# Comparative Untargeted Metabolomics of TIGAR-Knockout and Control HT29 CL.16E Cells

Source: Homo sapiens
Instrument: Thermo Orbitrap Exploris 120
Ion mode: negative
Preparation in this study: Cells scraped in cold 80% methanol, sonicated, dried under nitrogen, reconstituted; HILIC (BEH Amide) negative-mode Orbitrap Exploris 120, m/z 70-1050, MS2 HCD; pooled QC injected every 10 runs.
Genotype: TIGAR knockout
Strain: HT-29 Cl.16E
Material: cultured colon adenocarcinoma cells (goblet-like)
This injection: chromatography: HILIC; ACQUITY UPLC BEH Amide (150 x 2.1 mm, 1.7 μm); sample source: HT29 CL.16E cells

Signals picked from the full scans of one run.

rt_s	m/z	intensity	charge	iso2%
343	191.0197	1.8e6	-	-
343	116.0717	6.4e5	-	-
343	320.0623	5.7e6	1	-
343	240.0514	2.0e6	1	-
343	216.9284	1.5e6	-	-
343	418.0294	5.9e5	1	-
343	476.0444	4.8e5	-	-
343	554.0867	4.7e5	-	-
344	394.9781	2.0e6	1	-
344	112.9611	1.8e6	-	-
344	233.9574	7.7e5	-	-
344	314.9054	1.3e6	-	-
344	319.0437	9.8e5	1	-
344	154.9751	3.1e6	-	-
344	184.9856	2.4e6	1	-
344	178.8843	1.4e6	-	-
344	356.9987	1.2e6	1	-
344	197.8950	1.1e6	1	-
344	414.8455	1.1e6	-	-
344	133.0143	8.1e5	-	-
344	191.0197	2.3e6	-	-
344	512.8228	6.5e5	-	-
345	164.9550	2.4e6	1	-
345	121.0408	6.7e5	-	-
345	154.9751	4.0e6	1	-
345	393.0101	4.0e6	1	3
345	174.9469	2.6e6	-	-
345	334.8797	2.6e6	-	-
345	306.0402	1.3e6	-	-
345	111.0088	9.5e5	-	-
345	198.9833	5.1e5	-	-
345	194.9004	4.7e5	-	-
345	174.9884	4.6e5	-	-
346	198.0327	1.7e6	-	-
346	96.9601	4.6e6	-	-
346	200.0298	7.6e5	-	-
346	500.9717	6.0e5	-	-
346	292.9470	6.7e5	-	-
347	352.9674	1.6e6	1	-
347	576.0275	9.3e5	1	-
347	258.0385	8.2e5	-	-
347	394.8459	7.8e5	-	-
347	558.0168	5.9e5	-	-
347	102.0561	1.2e6	-	-
347	274.8723	1.2e6	-	-
347	594.0381	5.2e5	-	-
347	194.9058	2.1e6	-	-
347	563.1236	5.0e5	-	-
347	422.0871	3.0e6	1	4
347	198.0327	1.6e6	-	-
347	352.9942	4.9e5	-	-
348	88.0404	1.8e6	-	-
348	133.0143	1.3e6	-	-
348	214.0486	7.5e5	-	-
348	330.0403	7.1e5	-	-
348	118.9516	6.4e5	-	-
348	353.0290	5.2e5	-	-
348	441.0328	5.9e5	-	-
348	173.0091	2.6e6	-	-
348	158.9253	2.4e6	-	-
349	581.1343	2.0e6	1	9
349	306.9991	1.2e6	-	-
349	212.9806	7.4e5	-	-
349	115.0037	6.2e5	-	-
349	144.9674	5.8e5	-	-
349	595.0222	5.2e5	-	-
349	91.0302	4.7e5	-	-
349	154.9751	4.8e6	1	-
349	609.0816	2.8e6	1	9
349	164.9550	2.5e6	1	-
349	154.0275	2.3e6	-	-
349	184.9856	2.0e6	-	-
349	138.9802	1.6e6	-	-
349	198.9179	1.2e6	-	-
349	136.9645	9.3e5	-	-
349	339.1993	9.1e5	-	-
349	226.9963	7.5e5	-	-
349	242.9911	4.8e5	-	-
349	337.0349	4.7e5	-	-
349	606.0745	2.8e6	-	-
349	299.0150	1.7e6	-	-
349	296.8695	1.6e6	-	-
349	313.0444	1.6e6	1	-
349	101.0244	8.7e5	-	-
349	257.0069	7.3e5	-	-
349	191.0240	6.7e5	-	-
349	565.0478	6.5e5	-	-
349	182.9674	5.8e5	-	-
350	277.0331	3.5e6	-	-
350	278.9814	1.4e6	-	-
350	221.0123	9.2e5	-	-
350	117.0194	9.1e5	-	-
350	201.0380	8.9e5	-	-
350	398.9552	8.5e5	-	-
350	278.9497	8.5e5	-	-
350	354.0608	8.0e5	-	-
350	252.9243	7.5e5	-	-
350	177.0405	7.1e5	-	-
350	135.9451	6.9e5	-	-
350	218.9465	5.9e6	1	-
350	87.0087	3.6e6	1	-
350	211.0013	2.4e6	1	-
350	308.9783	2.1e6	-	-
350	222.0619	2.0e6	-	-
350	519.0521	1.7e6	1	-
350	199.0013	1.5e6	-	-
350	300.9787	1.3e6	-	-
350	416.9657	1.2e6	-	-
350	168.9909	1.1e6	-	-
350	359.1189	1.0e6	-	-
350	319.0437	9.6e5	-	-
350	229.0119	9.5e5	-	-
350	534.5686	8.4e5	-	-
350	159.0299	6.8e5	-	-
350	99.0087	6.8e5	-	-
350	485.9720	6.3e5	-	-
350	533.0313	6.3e5	-	-
350	325.1844	6.1e5	-	-
350	125.0244	5.4e5	-	-
350	380.9444	5.2e5	-	-
350	296.9239	5.0e5	-	-
350	380.0148	4.8e5	-	-
350	358.9470	4.6e5	-	-
350	154.9751	4.8e6	-	-
350	112.0517	3.0e6	-	-
350	88.0404	1.8e6	1	-
350	378.9808	7.6e5	-	-
350	219.0486	7.4e5	-	-
350	379.0685	7.0e5	-	-
350	415.0044	6.1e5	-	-
350	141.0194	4.8e5	-	-
350	173.0092	4.0e6	-	-
350	225.0993	1.2e6	-	-
350	146.0459	7.9e5	-	-
350	336.9999	7.6e5	-	-
350	333.0593	7.4e5	-	-
350	166.9751	5.8e5	-	-
350	132.0303	4.7e5	-	-
351	234.9137	3.1e6	-	-
351	164.9550	2.2e6	-	-
351	85.0295	1.8e6	-	-
351	183.9675	1.6e6	1	-
351	130.9986	6.8e5	-	-
351	607.0778	4.9e5	1	-
351	237.9023	4.7e5	-	-
351	129.0194	1.8e6	1	-
351	193.0240	1.2e6	-	-
351	677.1128	6.0e5	-	-
351	577.0115	9.2e5	1	-
352	87.0088	3.0e6	-	-
352	513.1226	1.3e6	1	-
352	439.0855	1.2e6	-	-
352	89.0244	9.1e5	-	-
352	306.0483	5.7e5	-	-
352	192.0231	5.0e6	1	-
352	173.0092	4.0e6	-	-
352	133.0143	1.1e6	-	-
352	415.1454	2.1e6	1	-
353	314.8801	1.8e6	-	-
353	164.9550	2.4e6	-	-
353	112.9611	1.8e6	-	-
353	133.0143	1.0e6	-	-
353	198.0327	1.6e6	-	-
354	643.1168	1.0e6	1	14
354	89.0244	8.8e5	-	-
354	312.9424	4.8e5	-	-
354	402.0105	2.1e6	1	5
355	480.9818	3.2e6	1	5
355	194.9465	2.1e6	-	-
355	502.9514	8.9e5	-	-
355	652.1714	5.8e5	1	-
355	88.0404	1.3e6	-	-
355	374.8464	7.0e5	-	-
355	198.0327	1.5e6	-	-
355	116.9286	6.3e5	-	-
355	272.8832	6.2e5	-	-
355	194.9058	3.5e6	-	-
355	196.8949	2.8e6	-	-
355	535.0843	1.9e6	2	-
355	312.8911	8.0e5	-	-
355	280.1038	6.9e5	-	-
355	195.9058	5.5e5	-	-
356	164.9550	2.6e6	-	-
356	840.0451	1.4e6	1	8
356	309.5065	1.4e6	2	-
356	334.1257	1.3e6	1	-
356	214.9419	1.0e6	-	-
356	764.0506	5.2e5	1	-
356	620.0202	1.3e6	1	-
356	495.9564	4.8e5	-	-
356	489.9934	1.2e6	1	-
356	232.9524	6.3e5	-	-
356	294.8805	5.6e5	-	-
357	164.9549	2.5e6	-	-
357	88.0404	1.3e6	-	-
357	511.9630	6.5e5	-	-
357	112.9611	1.9e6	-	-
357	349.0535	5.8e5	-	-
358	164.9550	2.5e6	-	-
358	198.0327	1.5e6	-	-
